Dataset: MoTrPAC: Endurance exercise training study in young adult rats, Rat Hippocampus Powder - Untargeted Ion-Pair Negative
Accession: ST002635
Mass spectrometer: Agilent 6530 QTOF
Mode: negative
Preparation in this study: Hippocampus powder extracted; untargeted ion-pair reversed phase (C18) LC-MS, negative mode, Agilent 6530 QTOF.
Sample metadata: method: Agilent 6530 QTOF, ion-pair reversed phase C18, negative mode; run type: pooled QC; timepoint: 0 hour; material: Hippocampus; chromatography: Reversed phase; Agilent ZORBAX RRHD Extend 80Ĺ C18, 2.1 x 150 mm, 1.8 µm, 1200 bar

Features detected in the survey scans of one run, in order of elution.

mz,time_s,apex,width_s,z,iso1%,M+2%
809.580,874,4.5e3,9,-,-,-
1157.646,874,3.9e3,5,-,-,-
1153.665,874,2.7e3,5,1,79,-
1113.618,874,2.4e3,5,-,-,-
730.604,874,2.0e3,6,-,-,-
1109.640,874,2.0e3,5,1,60,-
632.262,874,1.8e3,12,-,-,-
1140.023,874,1.7e3,6,-,-,-
1172.027,874,1.5e3,7,-,-,-
1015.009,874,1.3e3,11,-,-,-
1109.026,874,1.2e3,11,-,-,-
1048.028,875,1.1e3,16,-,-,-
309.175,876,4.5e3,5,-,-,-
826.786,876,1.6e3,8,-,-,-
1077.011,876,1.2e3,8,-,-,-
1127.030,876,1.2e3,7,-,-,-
1178.053,876,1.1e3,10,-,-,-
1165.030,876,1.1e3,14,-,-,-
824.554,877,2.1e3,7,1,68,-
543.368,877,1.8e3,7,-,-,-
1176.045,877,1.6e3,14,-,-,-
1188.036,877,1.5e3,12,-,-,-
1160.033,877,1.5e3,23,-,-,-
1115.039,877,1.5e3,10,1,102,-
571.288,877,1.4e3,8,-,-,-
1138.047,877,1.4e3,6,-,-,-
656.832,877,1.4e3,15,-,-,-
994.023,877,1.2e3,11,-,-,-
974.024,877,1.2e3,14,-,-,-
1162.047,877,1.2e3,9,-,-,-
1118.045,877,1.1e3,10,-,-,-
496.297,878,5.7e3,6,1,25,-
736.055,878,5.5e3,11,-,-,-
397.149,878,5.1e3,11,-,-,-
645.326,878,5.1e3,10,1,66,-
389.308,878,4.0e3,15,-,-,-
815.278,878,3.6e3,7,-,-,-
900.257,878,2.8e3,7,1,44,31
518.270,878,2.6e3,6,-,-,-
985.233,878,2.6e3,8,1,37,-
475.175,878,2.3e3,8,-,-,-
754.521,878,2.3e3,5,-,-,-
810.597,878,2.3e3,15,-,-,-
505.345,878,2.3e3,10,-,-,-
478.149,878,2.0e3,8,-,-,-
374.163,878,1.9e3,6,-,-,-
767.447,878,1.9e3,6,-,-,-
515.295,878,1.6e3,4,-,-,-
652.081,878,1.6e3,8,-,-,-
688.223,878,1.6e3,5,-,-,-
495.326,878,1.4e3,9,-,-,-
1134.045,878,1.4e3,10,-,-,-
1024.018,878,1.3e3,15,-,-,-
1038.023,878,1.2e3,11,-,-,-
546.279,878,1.1e3,12,-,-,-
773.202,878,1.1e3,6,-,-,-
227.201,879,4.1e3,6,-,-,-
130.944,879,2.7e3,11,-,-,-
573.312,879,2.2e3,10,-,-,-
1070.211,879,2.0e3,7,-,-,-
527.324,879,1.8e3,10,-,-,-
560.152,879,1.7e3,8,-,-,-
132.923,879,1.5e3,15,-,-,-
623.344,880,5.4e3,7,1,39,23
557.426,880,5.1e3,5,1,30,-
953.444,880,4.7e3,9,1,67,-
353.201,880,4.3e3,5,-,-,-
900.056,880,4.1e3,5,-,-,-
1038.423,880,2.8e3,8,-,-,-
1075.977,880,2.6e3,7,-,-,-
932.467,880,2.1e3,8,-,-,-
1123.400,880,1.9e3,9,-,-,-
554.453,880,1.9e3,4,-,-,-
1186.055,880,1.5e3,9,-,-,-
563.125,880,1.4e3,9,-,-,-
1030.028,880,1.3e3,13,-,-,-
1166.037,880,1.2e3,15,-,-,-
1062.031,880,1.2e3,14,-,-,-
730.305,881,4.1e3,7,1,38,-
906.012,881,3.4e3,12,1,39,-
990.992,881,3.3e3,8,-,-,-
570.329,881,2.5e3,12,-,-,-
586.325,881,2.3e3,15,-,-,-
1160.942,881,2.2e3,8,-,-,-
506.204,881,1.9e3,5,-,-,-
1009.384,881,1.5e3,4,-,-,-
737.062,881,1.5e3,7,-,-,-
1155.190,881,1.5e3,7,-,-,-
816.283,881,1.4e3,7,-,-,-
647.327,881,1.4e3,13,-,-,-
1106.028,881,1.1e3,9,-,-,-
551.324,881,1.1e3,15,-,-,-
821.032,882,5.1e3,11,1,22,16
734.411,882,4.3e3,6,1,41,-
199.171,882,3.7e3,4,-,-,-
482.127,882,2.9e3,8,1,34,-
397.227,882,2.6e3,5,-,-,-
902.428,882,2.4e3,6,1,56,-
489.364,882,2.0e3,15,-,-,-
632.281,882,1.9e3,19,-,-,-
880.443,882,1.8e3,7,1,61,-
1080.022,882,1.4e3,8,-,-,-
398.146,882,1.4e3,8,-,-,-
495.300,882,1.4e3,4,-,-,-
1040.036,882,1.4e3,12,1,59,-
390.311,882,1.3e3,14,-,-,-
924.410,882,1.3e3,7,-,-,-
787.611,882,1.2e3,15,-,-,-
565.332,882,1.2e3,12,-,-,-
1146.033,882,1.1e3,10,-,-,-
566.236,882,1.1e3,4,-,-,-
556.281,883,5.8e3,6,-,-,-
728.264,883,2.7e3,10,-,-,-
493.337,883,1.9e3,15,-,-,-
725.290,883,1.7e3,7,-,-,-
1124.403,883,1.5e3,6,-,-,-
982.020,883,1.5e3,15,-,-,-
597.304,883,1.1e3,6,-,-,-
931.465,884,3.7e3,9,-,-,-
526.315,884,2.2e3,5,-,-,-
552.328,884,1.6e3,11,-,-,-
1039.427,884,1.5e3,8,-,-,-
554.302,884,1.5e3,15,-,-,-
727.640,884,1.3e3,15,-,-,-
634.322,884,1.2e3,4,-,-,-
1140.040,884,1.1e3,13,-,-,-
783.293,885,5.1e3,5,-,-,-
786.268,885,5.0e3,5,1,41,-
1044.175,885,4.8e3,6,1,30,-
914.070,885,4.7e3,5,-,-,-
1129.152,885,3.9e3,5,1,37,21
822.610,885,2.0e3,15,1,56,48
441.253,885,1.8e3,6,-,-,-
871.243,885,1.7e3,5,-,-,-
571.334,885,1.4e3,6,-,-,-
528.472,885,1.3e3,5,-,-,-
491.320,885,1.3e3,15,-,-,-
558.292,885,1.2e3,11,-,-,-
1188.560,886,5.2e3,4,1,98,-
494.332,886,3.3e3,15,-,-,-
1047.629,886,3.0e3,4,-,-,-
507.273,886,3.0e3,4,-,-,-
1094.630,886,2.5e3,4,-,-,-
868.272,886,1.9e3,8,-,-,-
667.622,886,1.8e3,12,-,-,-
485.278,886,1.7e3,5,-,-,-
1138.654,886,1.7e3,4,-,-,-
497.314,886,1.7e3,8,-,-,-
143.991,886,1.2e3,11,-,-,-
542.303,886,1.1e3,4,-,-,-
760.204,887,5.1e3,4,1,30,-
1003.602,887,4.5e3,3,-,-,-
1050.603,887,3.6e3,4,-,-,-
845.181,887,3.5e3,4,1,40,-
533.286,887,3.3e3,4,-,-,-
730.620,887,2.9e3,15,1,61,-
672.251,887,2.1e3,4,-,-,-
894.455,887,2.0e3,7,-,-,-
1185.080,887,1.1e3,7,-,-,-
980.157,887,1.1e3,5,-,-,-
494.297,888,4.0e3,35,-,-,-
872.460,889,3.5e3,7,-,-,-
918.459,890,5.7e3,6,-,-,-
557.385,890,3.4e3,7,1,40,-
828.442,890,3.2e3,6,-,-,-
714.244,890,2.5e3,6,-,-,-
920.520,890,2.4e3,6,-,-,-
834.445,891,3.1e3,4,-,-,-
836.453,891,1.3e3,7,-,-,-
637.313,891,1.1e3,6,-,-,-
552.274,895,3.9e3,7,-,-,-
637.251,895,1.1e3,7,-,-,-
607.279,898,3.8e3,11,-,-,-
942.102,900,4.8e3,4,1,34,-
670.233,900,4.5e3,3,-,-,-
945.230,900,3.9e3,5,1,37,-
1148.651,900,3.3e3,4,1,74,-
685.353,900,3.0e3,4,-,-,-
755.210,900,2.9e3,4,-,-,-
925.164,900,2.2e3,4,-,-,-
861.255,900,2.0e3,5,-,-,-
840.188,900,1.9e3,5,-,-,-
143.991,900,1.9e3,6,-,-,-
544.280,900,1.6e3,6,-,-,-
1040.038,900,1.5e3,7,-,-,-
657.274,900,1.5e3,5,-,-,-
491.323,900,1.3e3,7,-,-,-
775.276,901,4.6e3,5,1,57,-
1030.206,901,3.4e3,4,-,-,-
772.302,901,2.1e3,4,-,-,-
1115.184,901,1.9e3,6,1,44,-
297.153,901,1.7e3,7,-,-,-
475.330,901,1.5e3,8,-,-,-
112.986,901,1.3e3,6,-,-,-
630.515,901,1.3e3,4,-,-,-
533.288,901,1.3e3,4,-,-,-
854.502,901,1.2e3,4,-,-,-
570.287,902,3.2e3,16,-,-,-
570.327,902,2.8e3,7,-,-,-
882.531,902,2.1e3,4,1,61,28
